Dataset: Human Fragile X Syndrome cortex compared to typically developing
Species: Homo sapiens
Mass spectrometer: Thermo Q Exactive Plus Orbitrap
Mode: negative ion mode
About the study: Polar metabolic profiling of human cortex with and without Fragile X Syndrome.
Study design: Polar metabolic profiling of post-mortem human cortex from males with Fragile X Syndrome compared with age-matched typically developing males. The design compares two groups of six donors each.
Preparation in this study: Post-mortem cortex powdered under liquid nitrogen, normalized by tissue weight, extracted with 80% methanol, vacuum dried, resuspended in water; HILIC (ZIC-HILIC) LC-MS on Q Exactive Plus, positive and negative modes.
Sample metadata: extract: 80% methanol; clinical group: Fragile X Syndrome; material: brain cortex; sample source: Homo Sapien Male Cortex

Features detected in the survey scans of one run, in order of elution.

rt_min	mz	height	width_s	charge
2.05	558.260	2.1e5	4	2
2.05	581.184	1.8e5	5	1
2.05	507.333	1.7e5	6	1
2.05	369.156	1.5e5	6	1
2.05	624.555	1.5e5	3	-
2.05	540.941	1.5e5	6	3
2.05	330.203	1.4e5	5	-
2.05	300.193	1.1e5	6	-
2.05	628.302	1.1e5	5	2
2.05	465.286	1.0e5	7	1
2.05	624.302	1.0e5	4	2
2.05	478.479	9.3e4	5	-
2.05	478.228	8.8e4	5	2
2.05	538.268	7.8e4	6	-
2.05	589.272	7.8e4	7	1
2.05	603.281	7.6e4	3	-
2.05	379.776	7.2e4	7	3
2.05	610.539	7.0e4	4	-
2.05	551.002	7.0e4	5	-
2.05	607.289	6.4e4	4	-
2.05	306.077	6.2e4	8	-
2.05	555.254	6.1e4	4	-
2.05	485.988	5.6e4	4	-
2.05	315.181	5.4e4	4	-
2.05	555.053	5.2e4	4	-
2.05	607.539	5.0e4	4	-
2.05	610.288	4.8e4	4	-
2.05	245.139	4.7e4	6	-
2.05	225.149	4.6e4	7	-
2.05	281.161	4.3e4	7	-
2.05	615.778	4.3e4	7	-
2.05	417.214	4.2e4	6	-
2.05	326.208	4.0e4	7	-
2.05	328.123	3.8e4	12	-
2.05	397.246	3.5e4	6	-
2.05	360.239	3.2e4	6	-
2.05	524.245	2.9e4	10	-
2.07	805.382	2.8e5	6	3
2.07	79.781	2.8e5	6	-
2.07	971.480	2.7e5	6	2
2.07	79.744	2.6e5	6	-
2.07	218.082	2.0e5	6	-
2.07	182.045	1.6e5	15	-
2.07	185.027	1.3e5	7	-
2.07	618.552	1.3e5	4	-
2.07	529.250	1.2e5	6	-
2.07	261.134	9.9e4	4	-
2.07	551.504	9.6e4	3	-
2.07	174.055	7.8e4	10	-
2.07	286.177	7.0e4	5	-
2.07	302.143	6.6e4	3	-
2.07	243.160	5.7e4	4	-
2.07	332.154	5.2e4	4	-
2.07	359.111	5.1e4	4	-
2.07	199.097	4.8e4	10	-
2.07	555.455	4.7e4	4	-
2.07	511.289	4.4e4	6	-
2.07	451.307	4.2e4	6	-
2.07	656.661	3.9e4	6	3
2.07	316.167	3.2e4	7	-
2.07	334.177	3.2e4	7	-
2.08	295.140	2.5e5	6	1
2.08	485.222	1.7e5	6	1
2.08	460.176	6.9e4	6	-
2.08	241.119	6.3e4	19	-
2.08	316.188	5.7e4	7	-
2.08	432.181	5.0e4	4	-
2.08	546.852	4.8e4	4	-
2.08	243.135	4.0e4	3	-
2.08	495.037	3.8e4	6	-
2.08	363.218	3.4e4	20	-
2.10	247.112	1.1e5	16	-
2.10	171.066	9.6e4	6	-
2.10	570.169	7.9e4	9	2
2.10	441.198	1.3e5	9	-
2.10	434.197	3.5e4	8	-
2.12	184.097	1.3e5	23	-
2.12	293.151	6.4e4	26	-
2.12	919.989	4.8e4	10	-
2.15	153.091	4.2e4	177	-
2.15	215.140	3.6e4	29	-
2.15	836.955	3.3e4	6	-
2.15	96.968	3.0e4	23	-
2.17	916.974	4.2e4	25	-
2.19	118.903	5.1e4	16	-
2.19	149.060	3.1e4	23	-
2.22	88.039	3.4e5	56	-
2.22	116.906	5.5e4	12	-
2.22	888.626	4.5e4	23	-
2.22	732.701	3.2e4	10	-
2.24	213.143	4.2e4	36	-
2.24	723.022	3.9e4	9	-
2.27	834.530	3.1e4	23	-
2.29	213.963	2.2e5	19	-
2.29	235.109	4.7e4	72	-
2.29	203.001	4.4e4	19	-
2.29	942.988	4.3e4	17	-
2.29	131.090	3.3e4	131	-
2.31	199.006	5.4e4	22	-
2.31	137.060	4.2e4	174	-
2.31	186.078	3.8e4	15	-
2.34	196.010	1.9e5	19	-
2.34	101.944	4.5e4	10	-
2.34	258.044	4.3e4	22	1
2.34	136.996	4.0e4	135	-
2.36	172.990	2.8e5	15	-
2.36	114.055	2.7e5	29	-
2.36	148.043	1.1e5	10	-
2.36	146.024	7.8e4	191	-
2.36	123.901	6.2e4	41	-
2.36	397.172	3.8e4	29	-
2.36	155.070	3.0e4	31	-
2.36	199.133	3.0e4	22	-
2.39	213.185	6.1e4	189	-
2.39	124.050	3.0e4	9	-
2.41	134.006	2.1e5	25	-
2.41	263.104	1.9e5	60	-
2.41	180.033	1.3e5	25	-
2.41	120.055	8.0e4	19	-
2.41	91.029	6.5e4	10	-
2.41	138.019	6.2e4	81	-
2.41	130.040	6.0e4	10	-
2.41	157.051	5.6e4	19	-
2.41	105.045	5.6e4	7	-
2.41	136.050	4.9e4	10	-
2.44	188.092	2.8e5	54	-
2.44	74.989	3.8e4	64	-
2.46	150.055	3.1e5	20	-
2.46	162.957	3.4e4	62	-
2.48	850.469	4.6e4	35	-
2.48	202.054	4.2e4	58	-
2.48	942.988	3.1e4	16	-
2.51	107.035	1.9e5	6	-
2.51	145.051	7.3e4	6	-
2.51	134.035	5.8e4	6	-
2.51	148.051	5.0e4	7	-
2.51	138.066	3.2e4	6	-
2.53	143.107	2.7e5	17	-
2.53	175.115	4.9e4	188	-
2.53	92.024	4.6e4	7	-
2.53	127.050	3.2e4	42	-
2.54	251.114	4.6e4	36	-
2.56	88.039	3.4e5	20	-
2.56	121.028	3.1e5	80	-
2.56	930.989	3.1e4	10	-
2.58	123.044	1.8e5	145	-
2.58	131.070	1.1e5	54	-
2.58	151.039	5.2e4	42	-
2.58	220.178	4.3e4	47	-
2.58	102.000	3.8e4	7	-
2.58	316.151	3.6e4	80	-
2.58	114.935	3.0e4	41	-
2.61	144.044	2.2e5	9	-
2.63	135.944	4.9e4	93	-
2.63	924.488	3.4e4	7	-
2.63	189.095	3.0e4	49	-
2.65	181.991	8.6e4	19	-
2.65	836.955	3.6e4	12	-
2.68	144.044	3.1e5	4	-
2.68	102.000	3.2e4	6	-
2.68	201.113	3.1e4	122	-
2.70	107.035	1.8e5	6	-
2.70	90.008	1.8e5	41	-
2.70	130.040	6.8e4	6	-
2.70	145.051	6.3e4	7	-
2.70	121.051	5.3e4	6	-
2.70	105.045	5.2e4	9	-
2.70	134.035	5.1e4	6	-
2.70	719.366	3.5e4	20	-
2.70	924.989	3.3e4	13	-
2.70	146.071	3.2e4	6	-
2.73	148.039	4.1e4	16	-
2.73	727.706	3.3e4	12	-
2.75	121.039	3.0e5	7	-
2.75	142.050	1.2e5	54	-
2.75	735.415	3.6e4	20	-
2.75	916.473	3.6e4	25	-
2.78	380.146	1.2e5	80	-
2.80	723.022	3.5e4	17	-
2.82	107.035	2.8e5	4	-
2.82	83.024	2.3e5	4	-
2.82	132.056	1.7e5	4	-
2.82	101.059	1.6e5	70	-
2.82	91.029	9.0e4	6	-
2.82	123.055	7.3e4	6	-
2.82	131.034	6.6e4	10	-
2.82	130.040	6.2e4	4	-
2.82	157.051	5.2e4	4	-
2.82	92.024	4.7e4	4	-
2.82	188.986	3.9e4	14	-
2.82	786.952	3.4e4	14	-
2.82	124.050	3.2e4	6	-
2.82	93.008	3.1e4	46	-
2.82	139.006	3.0e4	46	-
2.82	227.103	3.0e4	8	-
2.85	114.055	2.2e5	10	-
2.85	148.043	1.2e5	45	-
2.87	614.788	3.3e4	16	-
2.92	98.948	8.9e4	12	-
2.94	132.048	4.3e4	29	-
